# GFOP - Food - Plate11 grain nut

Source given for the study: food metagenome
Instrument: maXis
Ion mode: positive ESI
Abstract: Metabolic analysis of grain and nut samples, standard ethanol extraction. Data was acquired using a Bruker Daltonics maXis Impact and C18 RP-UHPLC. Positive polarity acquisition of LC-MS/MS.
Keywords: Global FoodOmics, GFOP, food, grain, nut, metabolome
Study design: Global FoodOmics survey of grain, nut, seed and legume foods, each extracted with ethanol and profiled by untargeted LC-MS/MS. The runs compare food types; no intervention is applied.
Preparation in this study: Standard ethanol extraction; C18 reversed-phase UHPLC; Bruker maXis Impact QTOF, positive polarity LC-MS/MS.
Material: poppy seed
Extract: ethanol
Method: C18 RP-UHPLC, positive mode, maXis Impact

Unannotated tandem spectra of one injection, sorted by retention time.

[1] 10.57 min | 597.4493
mz | height
121.1010 | 10
195.1020 | 22
279.2311 | 21
303.2285 | 16
317.2082 | 477
318.2115 | 76
319.2243 | 139
320.2278 | 27
321.2391 | 15
497.3625 | 16
594.4427 | 38
595.3907 | 22
595.4420 | 14
597.4492 | 1000

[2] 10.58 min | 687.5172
mz | height
95.0868 | 9
109.1031 | 12
111.0551 | 11
118.0880 | 8
132.1025 | 14
137.1297 | 8
239.2338 | 13
277.2149 | 19
279.2350 | 12
282.2763 | 26
313.2740 | 30
337.2715 | 20
351.2498 | 120
352.2514 | 19
404.2763 | 8
407.2771 | 40
408.2661 | 11
547.4731 | 18
551.5036 | 243
552.5021 | 9
655.4907 | 23
684.5192 | 11
685.4712 | 30
687.5173 | 1000

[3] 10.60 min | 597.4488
mz | height
125.0990 | 11
127.1126 | 12
135.1162 | 18
139.1121 | 12
195.1019 | 11
277.2159 | 16
279.2329 | 38
303.2277 | 11
306.2783 | 40
311.3069 | 11
312.2238 | 12
315.1884 | 18
317.2079 | 520
318.2103 | 112
319.2241 | 257
320.2296 | 49
321.2431 | 21
337.2709 | 16
339.2899 | 11
497.3594 | 21
593.4298 | 12
594.4428 | 93
595.3801 | 35
595.4396 | 42
597.4486 | 1000

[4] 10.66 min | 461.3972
mz | height
95.0876 | 34
461.3959 | 1000

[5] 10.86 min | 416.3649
mz | height
122.0728 | 24
123.0800 | 31
150.0677 | 183
151.0753 | 1000
152.0807 | 153
164.0831 | 24
177.0911 | 48
191.1063 | 177
192.1102 | 25
205.1227 | 26
416.3650 | 278

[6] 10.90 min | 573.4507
mz | height
161.1354 | 14
176.0730 | 11
195.0987 | 22
279.2248 | 18
290.2093 | 25
291.2296 | 10
292.2255 | 11
293.2168 | 12
295.2274 | 12
308.2221 | 509
309.2218 | 100
310.2308 | 12
317.2087 | 423
318.2125 | 113
319.2188 | 33
400.3537 | 16
432.4152 | 13
460.4169 | 22
473.3604 | 11
474.3522 | 13
514.4887 | 13
538.4529 | 11
556.4738 | 102
557.4803 | 40
558.4913 | 32
571.4562 | 20
573.4496 | 1000

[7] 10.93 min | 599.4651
mz | height
81.0711 | 10
109.1033 | 13
123.1160 | 15
195.0970 | 23
279.2296 | 14
305.2471 | 10
317.2083 | 489
318.2124 | 88
319.2213 | 61
321.2443 | 13
368.3855 | 22
499.3714 | 22
579.5125 | 11
596.5294 | 14
597.4496 | 22
599.4646 | 1000

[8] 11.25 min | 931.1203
mz | height
117.0898 | 26
533.3344 | 38
599.5031 | 40
601.5215 | 29
707.4452 | 28
765.4921 | 27
931.1205 | 1000

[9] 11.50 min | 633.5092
mz | height
109.1040 | 30
339.2959 | 29
631.4042 | 30
631.4997 | 82
633.5068 | 1000

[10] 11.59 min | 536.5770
mz | height
284.2971 | 77
536.5757 | 1000

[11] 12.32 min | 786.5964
mz | height
184.0733 | 1000
185.0785 | 65
529.3546 | 34
784.5820 | 44
786.5907 | 174

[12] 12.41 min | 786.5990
mz | height
184.0736 | 1000
185.0763 | 43
505.3559 | 21
784.5823 | 61
786.5984 | 101
